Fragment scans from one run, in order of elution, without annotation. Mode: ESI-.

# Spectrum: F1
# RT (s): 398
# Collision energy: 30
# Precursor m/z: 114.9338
# m/z (Th), Height
114.9338, 100
99.9256, 13
97.9310, 2

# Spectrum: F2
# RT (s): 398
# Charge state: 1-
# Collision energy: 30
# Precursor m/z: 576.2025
# m/z (Th), Height
576.2027, 100
558.1916, 25
540.1833, 48
485.1613, 83
468.1612, 73
467.1551, 27
402.2415, 57
295.2266, 21
279.2314, 32
236.9247, 54
172.9543, 27
116.9283, 23
100.9334, 44
78.9590, 49

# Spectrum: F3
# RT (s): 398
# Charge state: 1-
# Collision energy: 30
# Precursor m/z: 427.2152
# m/z (Th), Height
382.3088, 5
290.2483, 6
278.2478, 7
165.0749, 17
164.0714, 100
147.0450, 17
100.9334, 80
99.9255, 4
91.0551, 17

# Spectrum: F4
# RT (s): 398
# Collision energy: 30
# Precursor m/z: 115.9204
# m/z (Th), Height
115.9204, 100
99.9256, 3

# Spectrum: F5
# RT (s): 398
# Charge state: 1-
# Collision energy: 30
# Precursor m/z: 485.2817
# m/z (Th), Height
485.2815, 100
427.3035, 1
116.9283, 1
100.9336, 2
80.9653, 1
53.9212, 4

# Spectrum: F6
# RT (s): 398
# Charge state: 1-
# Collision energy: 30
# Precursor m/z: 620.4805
# m/z (Th), Height
542.5883, 51
465.3068, 52
370.7431, 50
259.2203, 46
160.8415, 100
128.0097, 56
116.9284, 89

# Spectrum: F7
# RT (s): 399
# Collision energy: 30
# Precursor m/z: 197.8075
# m/z (Th), Height
197.8075, 100
162.8387, 63
160.8418, 24

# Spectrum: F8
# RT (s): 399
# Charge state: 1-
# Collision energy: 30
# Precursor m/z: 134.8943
# m/z (Th), Height
134.9217, 1
134.8943, 100
134.8662, 2

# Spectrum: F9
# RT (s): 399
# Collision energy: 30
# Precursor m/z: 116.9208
# m/z (Th), Height
99.9256, 100

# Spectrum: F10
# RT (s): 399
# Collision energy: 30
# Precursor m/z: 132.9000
# m/z (Th), Height
132.9001, 24
115.9204, 100
100.9334, 22

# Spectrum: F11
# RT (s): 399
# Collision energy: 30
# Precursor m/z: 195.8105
# m/z (Th), Height
195.8105, 100
160.8417, 89

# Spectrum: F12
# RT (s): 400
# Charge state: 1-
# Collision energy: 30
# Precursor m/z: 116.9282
# m/z (Th), Height
116.9285, 100
99.9255, 2

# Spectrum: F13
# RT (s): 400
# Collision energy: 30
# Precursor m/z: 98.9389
# m/z (Th), Height
98.9389, 100
98.9068, 1
97.9313, 1

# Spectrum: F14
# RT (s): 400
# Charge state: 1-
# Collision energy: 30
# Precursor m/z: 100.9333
# m/z (Th), Height
100.9333, 100
99.9254, 1

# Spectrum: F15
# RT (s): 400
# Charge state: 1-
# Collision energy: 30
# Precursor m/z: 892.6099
# m/z (Th), Height
466.3069, 5
465.3031, 100

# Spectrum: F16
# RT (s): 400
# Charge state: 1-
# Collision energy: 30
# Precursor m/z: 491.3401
# m/z (Th), Height
434.2637, 6
433.2611, 100

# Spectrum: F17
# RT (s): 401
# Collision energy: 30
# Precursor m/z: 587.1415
# m/z (Th), Height
160.8418, 100
125.8730, 43

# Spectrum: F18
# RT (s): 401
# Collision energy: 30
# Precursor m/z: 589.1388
# m/z (Th), Height
162.8388, 100
160.8419, 10
127.8700, 27
125.8730, 18

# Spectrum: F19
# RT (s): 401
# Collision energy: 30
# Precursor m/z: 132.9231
# m/z (Th), Height
132.9230, 39
115.9204, 100
100.9334, 23

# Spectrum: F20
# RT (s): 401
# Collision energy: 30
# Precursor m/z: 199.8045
# m/z (Th), Height
199.8046, 100
164.8358, 42
162.8388, 51
99.9255, 6

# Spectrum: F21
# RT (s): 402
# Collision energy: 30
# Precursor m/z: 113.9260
# m/z (Th), Height
113.9260, 100
97.9311, 2
46.0015, 1
44.9981, 1

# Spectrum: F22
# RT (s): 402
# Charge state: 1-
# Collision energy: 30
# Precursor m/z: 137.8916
# m/z (Th), Height
138.0185, 1
137.8914, 100
137.0229, 1
136.8916, 4

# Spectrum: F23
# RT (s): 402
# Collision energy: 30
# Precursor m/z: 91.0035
# m/z (Th), Height
44.9981, 100

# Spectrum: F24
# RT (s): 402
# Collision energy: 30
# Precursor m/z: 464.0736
# m/z (Th), Height
464.0731, 74
429.1029, 7
428.3068, 7
427.3040, 25
426.3002, 48
406.2321, 19
405.2310, 44
196.8863, 5
165.0746, 4
164.0712, 21
160.8418, 100
96.9599, 33

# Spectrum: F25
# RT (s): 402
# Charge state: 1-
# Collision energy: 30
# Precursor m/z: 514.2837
# m/z (Th), Height
514.2831, 100
215.1850, 1
120.1155, 1
93.9600, 1

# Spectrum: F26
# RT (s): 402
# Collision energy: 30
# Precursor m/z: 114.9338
# m/z (Th), Height
114.9339, 100
99.9256, 20
97.9312, 2

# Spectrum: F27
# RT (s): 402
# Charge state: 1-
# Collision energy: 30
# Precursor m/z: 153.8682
# m/z (Th), Height
153.8684, 100

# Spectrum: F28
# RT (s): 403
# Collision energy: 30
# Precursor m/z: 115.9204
# m/z (Th), Height
115.9204, 100
99.9256, 2

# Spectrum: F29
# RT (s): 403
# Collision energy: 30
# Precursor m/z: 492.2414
# m/z (Th), Height
434.2630, 80
433.2612, 100

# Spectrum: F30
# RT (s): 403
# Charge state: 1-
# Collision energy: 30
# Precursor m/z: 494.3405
# m/z (Th), Height
494.3436, 6
436.2624, 100
435.2617, 41
426.3005, 12

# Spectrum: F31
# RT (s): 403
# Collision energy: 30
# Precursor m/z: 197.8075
# m/z (Th), Height
197.8074, 100
162.8387, 65
160.8418, 23

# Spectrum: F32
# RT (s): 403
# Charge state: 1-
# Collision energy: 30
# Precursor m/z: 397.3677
# m/z (Th), Height
397.3700, 100
351.3627, 10

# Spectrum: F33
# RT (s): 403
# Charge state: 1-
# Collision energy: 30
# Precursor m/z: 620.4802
# m/z (Th), Height
528.6232, 87
467.7903, 89
316.6736, 77
177.0503, 100

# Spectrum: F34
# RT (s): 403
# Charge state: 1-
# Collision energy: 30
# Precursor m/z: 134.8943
# m/z (Th), Height
134.9213, 1
134.9153, 1
134.8943, 100
134.8676, 3

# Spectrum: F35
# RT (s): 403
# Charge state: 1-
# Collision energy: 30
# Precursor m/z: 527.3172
# m/z (Th), Height
527.3114, 11
509.2158, 5
434.2652, 4
433.2617, 100
403.1762, 7
101.9336, 9
100.9334, 28

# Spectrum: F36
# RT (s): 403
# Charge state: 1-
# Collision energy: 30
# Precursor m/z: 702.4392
# m/z (Th), Height
655.6112, 5
116.9282, 100

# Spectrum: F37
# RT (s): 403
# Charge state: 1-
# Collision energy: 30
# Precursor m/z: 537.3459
# m/z (Th), Height
534.2485, 5
435.2606, 100
434.2672, 21
387.2032, 5
351.2514, 15
281.0536, 11
257.0680, 6
217.0902, 10
213.0955, 13
175.0348, 5
129.1276, 7
116.9289, 6
103.8647, 4
80.9650, 12

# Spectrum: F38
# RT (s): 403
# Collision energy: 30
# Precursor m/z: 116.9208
# m/z (Th), Height
99.9255, 100

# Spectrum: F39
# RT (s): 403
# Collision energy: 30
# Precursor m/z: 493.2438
# m/z (Th), Height
435.2611, 89
434.2632, 100
433.2620, 12

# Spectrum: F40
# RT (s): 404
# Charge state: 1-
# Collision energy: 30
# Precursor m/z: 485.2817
# m/z (Th), Height
485.2813, 100
382.2501, 1
251.7839, 1
219.1772, 1
204.9861, 1
116.9282, 2
100.9336, 2
61.0342, 1
53.9212, 4

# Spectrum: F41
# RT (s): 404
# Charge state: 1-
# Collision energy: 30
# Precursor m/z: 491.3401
# m/z (Th), Height
436.2625, 100
435.2619, 41

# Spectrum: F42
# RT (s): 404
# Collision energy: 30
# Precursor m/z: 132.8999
# m/z (Th), Height
132.9001, 26
115.9204, 100
100.9334, 23

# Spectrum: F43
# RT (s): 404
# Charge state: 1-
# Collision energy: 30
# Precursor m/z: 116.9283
# m/z (Th), Height
116.9284, 100
99.9256, 2

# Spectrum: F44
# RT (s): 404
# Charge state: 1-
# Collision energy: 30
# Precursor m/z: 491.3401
# m/z (Th), Height
435.2611, 100
434.2640, 22

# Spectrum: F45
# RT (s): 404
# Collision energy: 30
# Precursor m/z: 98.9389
# m/z (Th), Height
98.9389, 100
98.9068, 1
97.9311, 1

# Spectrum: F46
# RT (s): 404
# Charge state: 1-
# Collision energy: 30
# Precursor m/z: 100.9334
# m/z (Th), Height
100.9333, 100
99.9256, 1

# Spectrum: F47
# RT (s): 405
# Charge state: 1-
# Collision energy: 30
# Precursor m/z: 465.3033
# m/z (Th), Height
465.3028, 100
96.9599, 8

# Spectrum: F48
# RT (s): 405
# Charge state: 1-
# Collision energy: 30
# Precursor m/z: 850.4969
# m/z (Th), Height
116.9282, 100

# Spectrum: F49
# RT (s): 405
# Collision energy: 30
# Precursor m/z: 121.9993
# m/z (Th), Height
121.9994, 57
41.9985, 100

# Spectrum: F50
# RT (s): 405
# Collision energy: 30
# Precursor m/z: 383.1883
# m/z (Th), Height
383.1883, 100
365.1790, 3
339.1991, 14
337.3465, 3
321.1883, 4
116.9283, 35
100.9334, 9
99.9255, 3
84.9384, 8

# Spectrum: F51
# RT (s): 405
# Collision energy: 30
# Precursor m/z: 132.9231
# m/z (Th), Height
132.9230, 43
115.9204, 100
100.9334, 22

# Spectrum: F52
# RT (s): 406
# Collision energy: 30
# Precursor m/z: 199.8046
# m/z (Th), Height
199.8046, 100
164.8356, 41
162.8388, 48
99.9256, 10

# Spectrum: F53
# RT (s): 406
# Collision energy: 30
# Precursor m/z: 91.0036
# m/z (Th), Height
44.9981, 100

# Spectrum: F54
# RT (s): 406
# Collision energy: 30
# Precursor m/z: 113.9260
# m/z (Th), Height
113.9260, 100
97.9312, 3
46.0016, 1
44.9980, 1

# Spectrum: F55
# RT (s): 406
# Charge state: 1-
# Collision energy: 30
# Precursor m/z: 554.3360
# m/z (Th), Height
554.3372, 6
518.4897, 6
327.2332, 12
310.2741, 28
298.2741, 36
296.2587, 6
267.2324, 20
255.2325, 22
254.2481, 10
162.8389, 4
160.8419, 8
61.9882, 100

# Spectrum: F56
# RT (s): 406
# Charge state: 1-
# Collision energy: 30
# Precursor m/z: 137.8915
# m/z (Th), Height
138.0193, 1
137.8914, 100
137.0240, 1
136.8911, 4

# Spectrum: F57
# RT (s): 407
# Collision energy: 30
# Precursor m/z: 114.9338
# m/z (Th), Height
114.9338, 100
99.9256, 14
97.9310, 2

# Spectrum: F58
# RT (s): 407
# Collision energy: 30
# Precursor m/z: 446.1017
# m/z (Th), Height
446.1017, 100
411.1305, 3
162.8387, 71
160.8422, 3

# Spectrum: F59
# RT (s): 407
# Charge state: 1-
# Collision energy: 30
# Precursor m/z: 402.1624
# m/z (Th), Height
402.1628, 100
366.1856, 56
135.9023, 9
124.0072, 6
119.9074, 10
118.8993, 8
103.9125, 21
99.9258, 6

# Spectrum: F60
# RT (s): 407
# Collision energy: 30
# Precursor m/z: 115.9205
# m/z (Th), Height
115.9204, 100
99.9256, 3

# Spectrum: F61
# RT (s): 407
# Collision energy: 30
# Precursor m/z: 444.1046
# m/z (Th), Height
444.1060, 100
409.1362, 3
164.8357, 6
160.8418, 67

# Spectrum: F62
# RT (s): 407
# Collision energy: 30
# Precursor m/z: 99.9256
# m/z (Th), Height
99.9256, 100
83.9309, 3

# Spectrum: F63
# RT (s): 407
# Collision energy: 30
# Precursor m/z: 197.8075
# m/z (Th), Height
197.8076, 100
162.8388, 65
160.8418, 24

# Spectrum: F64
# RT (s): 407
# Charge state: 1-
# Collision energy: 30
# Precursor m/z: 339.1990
# m/z (Th), Height
339.1980, 100
163.1128, 1

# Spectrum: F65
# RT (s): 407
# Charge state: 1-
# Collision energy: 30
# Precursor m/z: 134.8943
# m/z (Th), Height
134.8943, 100
117.9177, 1

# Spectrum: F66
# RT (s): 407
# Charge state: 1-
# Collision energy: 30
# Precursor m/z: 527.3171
# m/z (Th), Height
434.2625, 4
433.2619, 100
100.9334, 13

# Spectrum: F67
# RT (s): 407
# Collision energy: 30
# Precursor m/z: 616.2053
# m/z (Th), Height
616.2047, 100
570.4899, 5
364.2517, 7
350.2357, 37
304.2634, 3

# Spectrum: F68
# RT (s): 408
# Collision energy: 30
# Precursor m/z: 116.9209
# m/z (Th), Height
99.9256, 100

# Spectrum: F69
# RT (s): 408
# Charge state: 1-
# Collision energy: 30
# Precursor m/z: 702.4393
# m/z (Th), Height
656.6095, 7
655.6070, 18
116.9283, 100

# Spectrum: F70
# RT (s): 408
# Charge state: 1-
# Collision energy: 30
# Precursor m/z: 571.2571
# m/z (Th), Height
571.2559, 20
553.2464, 7
509.2563, 9
256.9390, 12
212.9492, 4
198.9336, 13
197.9256, 4
184.9544, 19
182.9385, 5
170.9387, 9
154.9438, 11
126.9490, 10
116.9282, 100
100.9334, 10

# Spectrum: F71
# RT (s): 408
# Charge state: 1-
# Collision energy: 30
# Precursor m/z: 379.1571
# m/z (Th), Height
363.1477, 79
345.1385, 41
337.1687, 56
319.1569, 50
118.9255, 96
117.9284, 99
116.9283, 100
114.9338, 96
102.9314, 39
101.9333, 34
101.9241, 47
100.9336, 40
100.9257, 45
99.9256, 49

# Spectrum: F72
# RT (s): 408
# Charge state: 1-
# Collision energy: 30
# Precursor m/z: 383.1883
# m/z (Th), Height
367.1812, 22
341.2010, 100
340.2024, 14
323.1907, 33
118.9256, 97
117.9284, 92
116.9283, 90
102.9314, 28
101.9333, 24
100.9334, 65
99.9256, 9
86.9371, 20
85.9386, 17
84.9386, 22

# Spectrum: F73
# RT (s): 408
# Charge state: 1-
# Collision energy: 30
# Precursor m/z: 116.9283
# m/z (Th), Height
116.9283, 100
99.9256, 2

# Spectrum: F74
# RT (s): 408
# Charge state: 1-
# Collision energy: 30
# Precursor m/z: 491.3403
# m/z (Th), Height
434.2637, 4
433.2611, 100

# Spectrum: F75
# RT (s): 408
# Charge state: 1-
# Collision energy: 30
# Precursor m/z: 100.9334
# m/z (Th), Height
100.9333, 100
99.9257, 1

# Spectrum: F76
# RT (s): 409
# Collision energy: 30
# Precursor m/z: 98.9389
# m/z (Th), Height
98.9389, 100
97.9310, 1

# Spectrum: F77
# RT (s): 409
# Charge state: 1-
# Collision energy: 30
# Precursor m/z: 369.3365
# m/z (Th), Height
369.3359, 100
323.3309, 11

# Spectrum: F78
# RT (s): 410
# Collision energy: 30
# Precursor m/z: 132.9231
# m/z (Th), Height
132.9230, 43
115.9204, 100
100.9333, 23

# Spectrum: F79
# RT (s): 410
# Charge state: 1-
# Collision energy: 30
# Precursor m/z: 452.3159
# m/z (Th), Height
452.3128, 73
408.3263, 7
316.2637, 5
171.0058, 5
164.0712, 100
152.9957, 5
147.0448, 16
91.0552, 16
58.0297, 4

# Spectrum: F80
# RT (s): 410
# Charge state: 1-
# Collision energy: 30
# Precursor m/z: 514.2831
# m/z (Th), Height
514.2831, 100
446.3263, 1
390.1733, 1
246.9705, 1
100.9334, 3
80.9651, 2

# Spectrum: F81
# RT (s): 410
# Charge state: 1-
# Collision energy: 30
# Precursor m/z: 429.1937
# m/z (Th), Height
172.9544, 8
100.9333, 100

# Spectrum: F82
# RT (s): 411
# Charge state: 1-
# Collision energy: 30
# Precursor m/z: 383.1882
# m/z (Th), Height
367.1794, 20
341.2011, 100
340.2010, 9
323.1899, 32
118.9258, 94
117.9284, 82
116.9283, 83
102.9314, 23
101.9333, 19
100.9334, 49
99.9256, 6
86.9369, 20
85.9386, 17
84.9385, 18

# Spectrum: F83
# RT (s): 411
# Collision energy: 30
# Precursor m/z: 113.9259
# m/z (Th), Height
113.9259, 100
97.9311, 3

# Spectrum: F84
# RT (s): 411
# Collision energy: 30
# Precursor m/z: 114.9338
# m/z (Th), Height
114.9338, 100
99.9256, 7
97.9311, 2

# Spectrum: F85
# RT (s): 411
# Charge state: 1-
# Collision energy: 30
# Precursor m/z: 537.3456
# m/z (Th), Height
434.2643, 5
433.2619, 100
340.3286, 4
280.2646, 12
255.2331, 4
237.2222, 6
127.9241, 10

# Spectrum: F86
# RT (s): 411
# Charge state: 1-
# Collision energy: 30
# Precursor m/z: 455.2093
# m/z (Th), Height
381.1724, 5
365.1774, 5
281.2468, 6
227.2002, 6
172.9543, 80
164.0716, 5
154.9438, 62
116.9283, 58
100.9334, 100
71.0138, 5

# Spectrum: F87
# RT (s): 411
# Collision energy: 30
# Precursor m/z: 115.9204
# m/z (Th), Height
115.9204, 100
99.9257, 3

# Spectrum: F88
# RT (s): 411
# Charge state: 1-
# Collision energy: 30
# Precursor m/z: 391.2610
# m/z (Th), Height
355.3205, 48
353.3062, 20
255.2327, 100
202.9291, 28
158.9397, 23
145.1449, 13
144.9236, 16
130.0865, 20
100.9335, 48
80.9656, 23

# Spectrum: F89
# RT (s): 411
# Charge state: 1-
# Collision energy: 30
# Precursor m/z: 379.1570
# m/z (Th), Height
363.1432, 21
345.1381, 13
337.2115, 35
337.1665, 13
319.1542, 15
118.9258, 36
117.9284, 31
116.9282, 34
114.9338, 100
101.9240, 16
100.9258, 13
99.9255, 19
98.9391, 24
82.9441, 21

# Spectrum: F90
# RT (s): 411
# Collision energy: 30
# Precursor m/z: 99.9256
# m/z (Th), Height
99.9256, 100
83.9309, 3

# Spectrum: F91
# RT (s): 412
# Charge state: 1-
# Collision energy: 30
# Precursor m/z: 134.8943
# m/z (Th), Height
134.8943, 100
117.9179, 1

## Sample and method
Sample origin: Mus musculus
Instrument: Thermo Orbitrap Exploris 120
Study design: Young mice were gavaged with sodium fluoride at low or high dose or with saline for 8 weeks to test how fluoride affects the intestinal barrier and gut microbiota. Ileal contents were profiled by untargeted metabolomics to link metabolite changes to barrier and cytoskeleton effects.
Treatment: sodium fluoride (gavage)
Extract: 80% methanol-water
Dose: 24 mg/kg
Time: 8 weeks
Strain: C57BL/6J
Material: ileal contents
Title: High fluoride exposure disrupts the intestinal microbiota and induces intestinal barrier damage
